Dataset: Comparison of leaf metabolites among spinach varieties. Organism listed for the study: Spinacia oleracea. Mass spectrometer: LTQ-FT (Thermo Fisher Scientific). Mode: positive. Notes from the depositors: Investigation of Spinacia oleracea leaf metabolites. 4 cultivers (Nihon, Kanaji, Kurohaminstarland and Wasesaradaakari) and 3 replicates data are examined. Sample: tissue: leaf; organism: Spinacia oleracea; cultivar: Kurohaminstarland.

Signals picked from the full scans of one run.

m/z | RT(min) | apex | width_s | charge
188.021 | 3.17 | 6.6e3 | 39 | -
611.298 | 3.17 | 3.9e3 | 25 | -
309.998 | 3.24 | 3.0e4 | 22 | -
810.348 | 3.24 | 1.1e4 | 29 | -
189.019 | 3.24 | 9.0e3 | 37 | -
541.617 | 3.24 | 5.1e3 | 19 | -
811.399 | 3.29 | 8.0e3 | 14 | -
189.018 | 3.32 | 1.3e4 | 27 | -
553.245 | 3.32 | 3.5e3 | 10 | -
1219.561 | 3.35 | 6.7e3 | 18 | -
539.629 | 3.38 | 7.7e3 | 20 | -
379.044 | 3.38 | 5.6e3 | 12 | -
394.328 | 3.38 | 5.5e3 | 18 | -
405.460 | 3.41 | 8.0e3 | 35 | -
269.812 | 3.41 | 7.1e3 | 40 | -
394.334 | 3.41 | 5.2e3 | 19 | -
379.033 | 3.41 | 4.4e3 | 48 | -
751.069 | 3.44 | 1.0e4 | 191 | -
1124.629 | 3.44 | 3.5e3 | 25 | -
117.590 | 3.44 | 2.9e3 | 25 | -
609.243 | 3.52 | 8.5e3 | 44 | -
309.998 | 3.55 | 2.9e4 | 12 | -
188.020 | 3.55 | 1.3e4 | 19 | -
570.336 | 3.55 | 3.8e3 | 28 | -
811.350 | 3.55 | 3.7e3 | 23 | -
235.182 | 3.59 | 2.2e4 | 9 | -
547.935 | 3.59 | 1.1e4 | 119 | -
540.955 | 3.59 | 7.1e3 | 9 | -
641.271 | 3.59 | 6.7e3 | 14 | -
540.934 | 3.59 | 6.7e3 | 111 | -
608.268 | 3.59 | 5.5e3 | 39 | -
394.322 | 3.59 | 4.7e3 | 28 | -
1361.263 | 3.62 | 1.1e4 | 177 | -
562.838 | 3.62 | 8.2e3 | 42 | -
812.920 | 3.62 | 7.3e3 | 12 | -
377.036 | 3.62 | 7.0e3 | 55 | -
810.936 | 3.65 | 3.0e4 | 37 | -
415.198 | 3.65 | 1.7e4 | 21 | -
188.019 | 3.65 | 1.7e4 | 38 | -
189.018 | 3.65 | 1.6e4 | 30 | -
415.449 | 3.65 | 1.2e4 | 11 | -
376.023 | 3.65 | 9.2e3 | 21 | -
830.394 | 3.65 | 5.9e3 | 12 | -
810.468 | 3.65 | 5.7e3 | 23 | -
376.049 | 3.65 | 4.7e3 | 48 | -
411.996 | 3.65 | 3.4e3 | 16 | -
810.348 | 3.68 | 1.2e4 | 19 | -
304.637 | 3.68 | 7.7e3 | 34 | -
541.616 | 3.68 | 6.9e3 | 37 | -
117.590 | 3.68 | 6.1e3 | 33 | -
305.143 | 3.68 | 6.1e3 | 67 | -
189.016 | 3.68 | 5.2e3 | 32 | -
215.849 | 3.71 | 3.8e3 | 8 | -
188.019 | 3.79 | 1.5e4 | 22 | -
548.269 | 3.82 | 1.2e4 | 60 | -
311.995 | 3.85 | 1.4e4 | 103 | -
469.354 | 3.85 | 5.5e3 | 30 | -
405.214 | 3.85 | 5.0e3 | 91 | -
236.177 | 3.85 | 3.9e3 | 53 | -
1361.765 | 3.88 | 8.2e3 | 48 | -
844.459 | 3.88 | 5.8e3 | 65 | -
1116.057 | 3.91 | 8.2e3 | 97 | -
570.312 | 3.91 | 4.4e3 | 10 | -
378.030 | 3.99 | 2.7e4 | 26 | -
117.590 | 3.99 | 5.9e3 | 30 | -
625.276 | 4.02 | 7.5e3 | 36 | -
611.269 | 4.02 | 4.8e3 | 31 | -
553.262 | 4.05 | 4.7e4 | 151 | -
304.637 | 4.05 | 8.7e3 | 23 | -
561.936 | 4.05 | 5.4e3 | 35 | -
611.299 | 4.05 | 4.1e3 | 42 | -
188.020 | 4.08 | 1.6e4 | 21 | -
1360.761 | 4.08 | 6.8e3 | 30 | -
609.243 | 4.08 | 6.3e3 | 16 | -
308.001 | 4.11 | 4.4e4 | 35 | 1
819.417 | 4.11 | 8.8e3 | 42 | -
641.271 | 4.11 | 7.3e3 | 16 | -
570.827 | 4.14 | 2.9e4 | 151 | -
377.034 | 4.14 | 5.5e3 | 16 | -
553.604 | 4.14 | 3.5e3 | 18 | -
405.456 | 4.18 | 3.6e3 | 10 | -
830.392 | 4.22 | 4.6e3 | 10 | -
307.995 | 4.22 | 3.6e3 | 23 | -
117.591 | 4.26 | 2.4e3 | 21 | -
189.018 | 4.29 | 1.5e4 | 21 | -
415.198 | 4.29 | 1.5e4 | 12 | -
117.590 | 4.29 | 7.8e3 | 24 | -
811.452 | 4.29 | 6.0e3 | 23 | -
377.047 | 4.29 | 5.8e3 | 20 | -
189.020 | 4.29 | 4.7e3 | 30 | -
554.266 | 4.29 | 4.7e3 | 18 | -
1125.686 | 4.32 | 8.6e3 | 80 | -
541.292 | 4.32 | 3.5e3 | 23 | -
541.270 | 4.35 | 2.9e3 | 21 | -
811.940 | 4.38 | 3.5e3 | 26 | -
553.582 | 4.41 | 3.4e3 | 19 | -
811.900 | 4.46 | 5.0e3 | 14 | -
541.616 | 4.49 | 7.0e3 | 95 | -
1185.653 | 4.49 | 5.3e3 | 11 | -
379.032 | 4.49 | 4.5e3 | 18 | -
382.029 | 4.52 | 2.2e4 | 181 | -
547.935 | 4.52 | 1.2e4 | 28 | -
562.838 | 4.52 | 1.0e4 | 31 | -
304.637 | 4.52 | 7.9e3 | 18 | -
405.205 | 4.52 | 7.6e3 | 18 | -
1253.536 | 4.52 | 5.4e3 | 30 | -
1140.660 | 4.52 | 3.5e3 | 19 | -
379.029 | 4.52 | 3.0e3 | 38 | -
308.001 | 4.55 | 4.5e4 | 7 | -
309.998 | 4.55 | 3.4e4 | 30 | -
188.019 | 4.55 | 1.8e4 | 44 | -
553.931 | 4.55 | 1.5e4 | 130 | -
810.348 | 4.55 | 1.4e4 | 21 | -
405.461 | 4.55 | 1.0e4 | 126 | -
1080.888 | 4.55 | 8.4e3 | 37 | -
376.050 | 4.58 | 5.9e3 | 51 | -
810.937 | 4.65 | 3.0e4 | 16 | -
415.449 | 4.65 | 1.4e4 | 18 | -
377.046 | 4.65 | 8.3e3 | 22 | -
810.468 | 4.65 | 5.3e3 | 12 | -
405.465 | 4.65 | 2.8e3 | 18 | -
415.198 | 4.69 | 1.6e4 | 14 | -
810.849 | 4.69 | 1.2e4 | 52 | -
189.019 | 4.69 | 1.0e4 | 8 | -
304.637 | 4.69 | 8.2e3 | 10 | -
308.001 | 4.72 | 3.7e4 | 12 | -
237.187 | 4.72 | 4.4e3 | 17 | -
548.605 | 4.72 | 4.3e3 | 14 | -
641.271 | 4.75 | 6.3e3 | 47 | -
1362.266 | 4.75 | 5.3e3 | 47 | -
1139.655 | 4.78 | 6.9e3 | 58 | -
570.812 | 4.78 | 3.7e3 | 24 | -
405.469 | 4.78 | 3.1e3 | 16 | -
562.271 | 4.81 | 6.2e3 | 22 | -
920.494 | 4.81 | 5.0e3 | 16 | -
308.001 | 4.87 | 3.3e4 | 12 | -
541.309 | 4.87 | 3.4e3 | 12 | -
1081.221 | 4.92 | 6.0e3 | 14 | -
394.323 | 4.95 | 7.1e3 | 70 | -
215.848 | 4.95 | 6.8e3 | 12 | -
609.355 | 4.95 | 5.0e3 | 18 | -
311.001 | 4.98 | 5.9e3 | 26 | -
189.018 | 5.02 | 1.3e4 | 30 | -
305.143 | 5.02 | 6.4e3 | 110 | -
117.591 | 5.02 | 5.5e3 | 28 | -
985.319 | 5.02 | 4.7e3 | 19 | -
810.809 | 5.02 | 3.2e3 | 18 | -
611.299 | 5.02 | 3.1e3 | 20 | -
405.216 | 5.08 | 4.7e3 | 126 | -
1124.620 | 5.08 | 3.7e3 | 11 | -
378.029 | 5.11 | 3.2e4 | 26 | -
810.936 | 5.11 | 2.7e4 | 18 | -
415.198 | 5.11 | 1.6e4 | 22 | -
376.024 | 5.11 | 9.5e3 | 16 | -
810.972 | 5.11 | 4.4e3 | 20 | -
405.712 | 5.11 | 3.3e3 | 20 | -
308.001 | 5.15 | 3.8e4 | 18 | -
381.036 | 5.15 | 2.7e4 | 71 | -
309.998 | 5.15 | 2.7e4 | 26 | -
311.995 | 5.15 | 1.1e4 | 59 | -
548.269 | 5.15 | 8.7e3 | 72 | -
541.270 | 5.15 | 2.9e3 | 24 | -
189.018 | 5.18 | 1.3e4 | 54 | -
553.247 | 5.21 | 3.6e3 | 84 | -
554.265 | 5.28 | 5.5e3 | 36 | -
469.354 | 5.28 | 4.7e3 | 78 | -
394.319 | 5.28 | 4.1e3 | 16 | -
562.838 | 5.31 | 7.6e3 | 36 | -
540.955 | 5.31 | 5.1e3 | 30 | -
1360.762 | 5.34 | 7.7e3 | 16 | -
553.582 | 5.34 | 4.6e3 | 35 | -
579.270 | 5.39 | 8.7e3 | 48 | -
611.214 | 5.39 | 4.5e3 | 26 | -
188.019 | 5.42 | 1.6e4 | 35 | -
394.326 | 5.42 | 5.5e3 | 20 | -
415.198 | 5.45 | 2.0e4 | 28 | -
378.020 | 5.45 | 4.8e3 | 20 | -
1139.657 | 5.45 | 4.6e3 | 19 | -
235.183 | 5.48 | 2.4e4 | 12 | -
359.745 | 5.51 | 5.7e3 | 30 | -
311.001 | 5.51 | 5.2e3 | 20 | -
405.204 | 5.51 | 5.1e3 | 58 | -
812.922 | 5.51 | 4.6e3 | 10 | -
611.299 | 5.54 | 4.8e3 | 26 | -
269.813 | 5.57 | 7.7e3 | 44 | -
188.019 | 5.62 | 1.7e4 | 44 | -
311.995 | 5.62 | 1.1e4 | 18 | -
571.329 | 5.62 | 1.1e4 | 43 | -
1125.688 | 5.62 | 5.2e3 | 25 | -
986.309 | 5.65 | 1.2e4 | 30 | -
1361.762 | 5.65 | 9.1e3 | 28 | -
1081.220 | 5.65 | 7.9e3 | 18 | -
625.276 | 5.65 | 7.8e3 | 28 | -
1362.270 | 5.72 | 4.8e3 | 16 | -
377.047 | 5.72 | 4.5e3 | 37 | -
308.001 | 5.75 | 3.9e4 | 14 | -
610.266 | 5.75 | 1.2e4 | 12 | -
812.921 | 5.78 | 6.7e3 | 25 | -
811.350 | 5.78 | 5.1e3 | 93 | -
405.205 | 5.81 | 5.7e3 | 27 | -
